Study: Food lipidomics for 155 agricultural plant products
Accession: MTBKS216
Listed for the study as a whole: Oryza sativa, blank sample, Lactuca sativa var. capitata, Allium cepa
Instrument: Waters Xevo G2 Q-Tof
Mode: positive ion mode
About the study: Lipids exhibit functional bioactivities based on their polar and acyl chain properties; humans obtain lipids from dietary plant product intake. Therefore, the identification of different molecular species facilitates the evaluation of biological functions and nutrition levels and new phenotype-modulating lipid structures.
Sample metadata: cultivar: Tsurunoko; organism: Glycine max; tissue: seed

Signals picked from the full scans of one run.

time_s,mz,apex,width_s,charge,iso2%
315,170.1282,2.0e3,102,-,-
315,228.1956,2.0e3,99,-,-
315,399.3420,8.1e2,16,-,-
317,954.7269,6.6e2,21,-,-
319,948.6845,1.6e3,10,-,-
319,916.7119,1.2e3,10,-,-
319,932.7094,1.1e3,16,-,-
319,691.5222,9.9e2,18,-,-
319,969.7191,5.7e2,18,-,-
319,873.6833,5.4e2,10,-,-
321,970.7598,2.2e3,10,-,-
321,891.7040,1.9e3,18,-,-
321,691.5088,1.8e3,19,-,-
321,129.1046,7.8e2,18,-,-
321,916.7416,7.3e2,16,-,-
321,985.7602,6.9e2,14,-,-
323,620.5389,1.5e3,10,-,-
323,898.7137,1.3e3,12,-,-
323,1036.7496,1.2e3,15,-,-
323,692.5750,1.0e3,12,-,-
323,961.7787,7.2e2,14,-,-
323,171.1048,7.0e2,32,-,-
323,193.1414,6.6e2,37,-,-
323,199.1702,6.3e2,12,-,-
325,664.5825,1.4e3,12,-,-
325,878.7267,1.4e3,8,-,-
325,877.7248,1.2e3,8,-,-
325,787.5899,1.2e3,18,-,-
325,874.6967,1.1e3,20,-,-
325,870.6258,1.0e3,14,-,-
325,759.5688,1.0e3,28,-,-
325,699.4791,6.3e2,10,-,-
327,938.7360,1.4e3,12,-,-
327,924.5861,8.2e2,16,-,-
329,889.6998,1.3e3,14,-,-
329,936.7645,8.9e2,18,-,-
331,149.9313,2.1e3,150,-,-
331,960.7674,1.6e3,23,-,-
331,967.6871,8.0e2,12,-,-
331,187.0977,7.0e2,16,-,-
331,185.1180,6.0e2,47,-,-
333,662.5775,1.9e3,6,-,-
333,227.1262,1.6e3,61,-,-
333,935.7405,1.5e3,12,-,-
333,190.9577,1.4e3,34,-,-
333,906.7488,1.2e3,18,-,-
333,912.7312,1.1e3,20,1,-
333,858.6240,1.1e3,24,1,-
333,188.9558,1.0e3,18,-,-
333,444.4025,9.9e2,18,-,-
333,780.5521,7.7e2,20,-,-
334,952.7676,7.0e2,11,-,-
334,449.3347,6.8e2,8,-,-
335,399.3486,1.0e3,32,-,-
335,229.1412,7.2e2,24,-,-
335,911.7491,6.8e2,6,-,-
335,269.2479,6.4e2,16,-,-
335,141.0895,6.0e2,12,-,-
335,990.8188,5.7e2,14,-,-
335,239.1284,5.4e2,14,-,-
337,960.7506,2.0e3,8,1,-
337,782.5733,1.9e3,31,-,-
337,949.6752,1.8e3,8,-,-
337,1042.8253,1.5e3,9,1,-
337,948.6464,1.2e3,8,-,-
337,827.6745,1.1e3,9,-,-
337,1012.7580,8.1e2,16,-,-
337,1014.7864,7.2e2,17,-,-
337,912.7197,5.4e2,16,-,-
339,896.7472,1.5e3,8,-,-
339,814.6521,8.5e2,26,-,-
341,694.5802,1.7e3,10,-,-
341,758.5705,1.3e3,14,1,-
343,876.7064,1.6e3,12,-,-
343,914.7421,1.5e3,17,1,-
343,877.7207,1.3e3,10,-,-
343,926.5402,6.6e2,18,-,-
346,954.7690,2.2e3,12,1,-
346,279.1559,1.8e3,12,-,-
346,898.7158,1.5e3,15,-,-
346,193.1393,5.7e2,29,-,-
348,916.7263,1.8e3,12,-,-
348,227.1304,1.2e3,21,-,-
348,892.6991,1.1e3,14,-,-
348,188.9603,1.1e3,18,-,-
348,936.7387,9.1e2,54,-,-
348,155.1075,6.2e2,26,-,-
350,924.7139,1.9e3,10,-,-
350,986.7999,1.7e3,17,-,-
350,962.7559,1.6e3,10,-,-
350,790.6632,1.5e3,15,-,-
350,666.5878,1.5e3,8,-,-
350,1007.7686,9.9e2,19,-,-
350,183.0998,9.3e2,43,-,-
350,713.4991,7.4e2,65,-,-
350,1015.8113,6.0e2,33,-,-
350,888.7211,5.8e2,12,-,-
350,982.7778,5.7e2,17,-,-
352,664.5852,2.1e3,23,-,-
352,938.7078,1.5e3,17,-,-
352,922.7203,1.3e3,15,-,-
352,933.8012,1.1e3,10,-,-
352,123.0803,7.4e2,48,-,-
352,102.0908,6.3e2,13,-,-
352,880.7352,5.4e2,17,-,-
354,575.5047,1.5e3,15,-,-
354,999.8149,1.4e3,15,-,-
354,1045.8423,1.1e3,17,-,-
354,688.4792,7.5e2,33,-,-
354,939.7267,6.9e2,11,-,-
356,945.7757,1.7e3,11,-,-
360,1024.8007,1.6e3,8,-,-
360,867.6997,1.3e3,10,-,-
360,691.4986,1.3e3,17,-,-
360,920.7231,1.2e3,17,-,-
360,844.6106,1.1e3,21,-,-
360,190.9605,8.9e2,10,-,-
362,279.1600,1.9e3,42,-,-
362,940.7396,1.5e3,21,1,-
362,692.5777,1.4e3,8,-,-
362,920.7653,1.2e3,21,-,-
362,758.5723,1.1e3,8,-,-
362,399.3369,8.8e2,19,-,-
362,1019.8028,8.2e2,15,-,-
362,960.7364,5.8e2,19,-,-
364,924.7395,2.1e3,8,-,-
364,518.2924,1.9e3,6,-,-
364,907.6806,1.8e3,10,-,-
364,923.6645,1.1e3,23,-,-
364,712.4938,1.1e3,15,-,-
364,891.7045,9.5e2,10,-,-
364,155.1061,9.1e2,21,-,-
364,371.3177,7.9e2,44,-,-
364,121.1025,6.2e2,19,-,-
366,908.6182,2.3e3,13,-,-
366,914.6926,1.8e3,19,-,-
366,712.4796,1.7e3,15,-,-
366,251.1860,1.4e3,51,-,-
366,1009.7748,1.3e3,17,1,-
366,957.8008,1.2e3,25,-,-
366,930.6569,1.2e3,15,-,-
366,937.7602,1.1e3,13,-,-
366,195.1371,5.8e2,41,-,-
368,922.7502,2.0e3,11,-,-
368,190.9574,1.8e3,36,-,-
368,913.7213,1.3e3,15,-,-
368,940.7215,1.2e3,23,-,-
368,229.1939,8.8e2,13,-,-
368,968.7889,8.7e2,19,-,-
368,1020.8218,6.9e2,10,-,-
368,786.5975,6.3e2,25,-,-
371,862.6558,2.1e3,8,-,-
371,966.7569,2.0e3,10,-,-
371,869.7184,1.8e3,8,-,-
371,905.6562,1.3e3,17,-,-
371,171.1486,1.2e3,75,-,-
371,691.5120,1.1e3,12,-,-
371,397.3794,1.0e3,22,-,-
371,986.7700,6.3e2,19,-,-
373,1000.8076,2.3e3,8,-,-
373,958.7834,1.9e3,30,-,-
373,201.1106,5.9e2,51,-,-
375,973.8110,2.3e3,8,1,29
375,958.8133,1.9e3,13,-,-
375,964.8021,1.4e3,15,-,-
375,371.3107,1.0e3,20,-,-
375,783.5634,6.2e2,23,-,-
375,171.1041,6.0e2,23,-,-
377,188.9580,1.2e3,40,-,-
377,211.1327,9.6e2,56,-,-
377,985.7858,8.2e2,18,-,-
377,713.4880,6.5e2,15,-,-
379,921.7465,1.6e3,16,-,-
379,227.1278,9.7e2,64,-,-
379,171.1456,9.5e2,28,-,-
379,183.1020,8.9e2,30,-,-
379,868.6953,7.4e2,12,-,-
379,994.7840,6.5e2,13,-,-
381,1026.8156,2.0e3,26,1,-
381,121.1235,1.9e3,128,-,-
381,920.7375,1.7e3,16,-,-
381,1022.7821,8.5e2,6,-,-
383,849.6875,2.0e3,8,-,-
383,918.7494,1.4e3,11,-,-
383,129.1030,1.4e3,28,-,-
383,894.7434,1.1e3,12,-,-
383,990.8284,1.0e3,16,-,-
385,980.7872,2.3e3,12,1,-
385,987.8103,1.4e3,14,-,-
385,944.7869,1.1e3,10,-,-
385,1049.8160,8.9e2,16,-,-
385,984.7670,7.5e2,14,-,-
385,1041.8551,6.7e2,15,-,-
385,872.6398,5.9e2,26,-,-
387,911.9041,1.0e3,15,-,-
387,1040.8313,1.0e3,11,-,-
387,921.7863,1.0e3,18,-,-
387,942.7612,8.6e2,10,-,-
387,153.0892,6.6e2,17,-,-
387,239.1591,6.5e2,18,-,-
